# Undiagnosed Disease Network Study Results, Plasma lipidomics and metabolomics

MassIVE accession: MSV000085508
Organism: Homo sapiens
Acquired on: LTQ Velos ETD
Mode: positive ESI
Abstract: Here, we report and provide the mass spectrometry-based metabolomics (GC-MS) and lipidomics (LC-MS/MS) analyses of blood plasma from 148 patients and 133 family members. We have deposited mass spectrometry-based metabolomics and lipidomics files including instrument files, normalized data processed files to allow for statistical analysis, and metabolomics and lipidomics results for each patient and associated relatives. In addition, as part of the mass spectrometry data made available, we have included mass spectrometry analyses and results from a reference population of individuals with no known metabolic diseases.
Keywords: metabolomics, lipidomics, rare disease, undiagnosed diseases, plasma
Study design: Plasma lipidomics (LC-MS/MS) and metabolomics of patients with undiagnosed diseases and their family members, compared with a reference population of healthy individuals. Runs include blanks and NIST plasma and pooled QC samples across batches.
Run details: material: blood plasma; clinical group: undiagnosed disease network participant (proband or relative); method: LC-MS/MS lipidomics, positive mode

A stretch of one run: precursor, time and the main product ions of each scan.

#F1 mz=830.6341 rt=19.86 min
m=146.982;h=17
m=184.073;h=40
m=646.555;h=10
m=647.433;h=7
m=647.558;h=100
m=771.552;h=27
m=830.626;h=8

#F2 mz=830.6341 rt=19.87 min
m=647.570;h=11
m=770.571;h=8
m=771.583;h=100
m=772.625;h=25

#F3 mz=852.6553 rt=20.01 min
m=183.990;h=5
m=478.432;h=14
m=556.269;h=5
m=579.596;h=5
m=627.569;h=6
m=669.617;h=9
m=701.426;h=4
m=735.660;h=15
m=765.557;h=6
m=770.566;h=5
m=792.894;h=22
m=793.619;h=46
m=794.589;h=100
m=816.794;h=5
m=834.702;h=10

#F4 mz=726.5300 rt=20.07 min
m=361.322;h=22
m=362.333;h=33
m=363.390;h=18
m=364.319;h=93
m=365.274;h=100
m=366.249;h=39
m=707.576;h=22
m=708.578;h=30

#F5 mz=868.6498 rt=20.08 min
m=307.385;h=4
m=683.599;h=5
m=809.719;h=5
m=810.598;h=100

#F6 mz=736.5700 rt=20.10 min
m=184.073;h=100
m=185.076;h=25
m=186.077;h=10

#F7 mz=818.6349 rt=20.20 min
m=184.066;h=12
m=677.630;h=5
m=759.647;h=21
m=760.572;h=100

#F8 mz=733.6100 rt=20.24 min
m=184.073;h=100
m=185.076;h=27
m=186.077;h=11

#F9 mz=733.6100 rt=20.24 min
m=184.087;h=100
m=185.062;h=34
m=186.055;h=10
m=715.641;h=22

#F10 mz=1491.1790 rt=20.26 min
m=731.622;h=53
m=760.598;h=77
m=774.591;h=8
m=943.638;h=100

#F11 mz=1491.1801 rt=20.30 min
m=731.660;h=36
m=732.684;h=54
m=733.693;h=32
m=760.662;h=44
m=761.653;h=82
m=762.670;h=46
m=774.646;h=5
m=775.642;h=9
m=943.736;h=43
m=944.736;h=100
m=945.731;h=71

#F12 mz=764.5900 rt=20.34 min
m=184.073;h=100
m=185.077;h=44
m=186.077;h=45
m=187.081;h=11

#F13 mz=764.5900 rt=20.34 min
m=184.050;h=100
m=185.033;h=46
m=186.048;h=55
m=187.075;h=11

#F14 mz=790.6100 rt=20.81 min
m=184.073;h=100
m=185.077;h=41
m=186.077;h=39
m=187.081;h=8

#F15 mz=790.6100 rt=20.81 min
m=184.038;h=100
m=185.007;h=43
m=186.049;h=35
m=187.059;h=9

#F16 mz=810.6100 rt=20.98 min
m=184.066;h=58
m=626.550;h=17
m=627.540;h=4
m=749.689;h=10
m=750.547;h=100
m=751.514;h=30
m=791.677;h=5
m=792.686;h=6

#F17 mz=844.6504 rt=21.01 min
m=184.033;h=7
m=659.704;h=19
m=785.579;h=46
m=786.699;h=100

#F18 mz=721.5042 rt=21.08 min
m=184.093;h=100
m=185.163;h=28
m=186.075;h=13
m=479.429;h=7
m=480.518;h=4
m=597.687;h=7

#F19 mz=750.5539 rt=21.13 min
m=184.044;h=100
m=185.130;h=21
m=361.305;h=12
m=364.290;h=19
m=387.390;h=5
m=390.302;h=62
m=392.280;h=10
m=603.654;h=6
m=609.626;h=9
m=625.611;h=58
m=626.593;h=52
m=706.529;h=6
m=707.587;h=16
m=732.736;h=9

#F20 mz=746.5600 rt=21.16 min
m=184.072;h=100
m=185.040;h=11
m=603.588;h=10
m=604.602;h=38
m=605.561;h=88
m=727.614;h=6
m=728.653;h=8

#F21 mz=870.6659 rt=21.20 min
m=184.073;h=100
m=307.263;h=42
m=309.278;h=55

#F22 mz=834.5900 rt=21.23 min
m=146.982;h=41
m=629.550;h=23
m=651.531;h=100
m=775.524;h=59
m=834.598;h=33

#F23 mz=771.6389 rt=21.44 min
m=184.039;h=100
m=711.562;h=13
m=753.636;h=16

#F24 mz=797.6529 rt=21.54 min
m=184.044;h=100
m=656.579;h=4
m=737.557;h=10
m=738.548;h=7
m=779.653;h=10

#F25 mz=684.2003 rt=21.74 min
m=147.065;h=14
m=149.045;h=15
m=207.032;h=14
m=221.084;h=38
m=223.064;h=5
m=225.043;h=14
m=239.095;h=6
m=266.999;h=11
m=281.051;h=17
m=285.009;h=8
m=299.061;h=6
m=341.017;h=100
m=355.070;h=52
m=359.028;h=36
m=400.984;h=14
m=429.088;h=32
m=475.003;h=6

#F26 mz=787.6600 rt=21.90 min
m=184.084;h=100
m=185.074;h=16
m=186.081;h=5
m=769.700;h=15

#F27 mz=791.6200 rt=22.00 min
m=184.073;h=100
m=185.076;h=29
m=186.077;h=18

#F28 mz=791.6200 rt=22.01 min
m=184.071;h=100
m=185.054;h=29
m=186.059;h=16

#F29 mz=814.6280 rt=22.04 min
m=184.090;h=100
m=185.043;h=13
m=186.035;h=5
m=754.531;h=12
m=795.662;h=12
m=796.661;h=5

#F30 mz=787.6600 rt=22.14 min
m=184.062;h=100
m=185.070;h=22
m=186.052;h=8
m=769.711;h=22
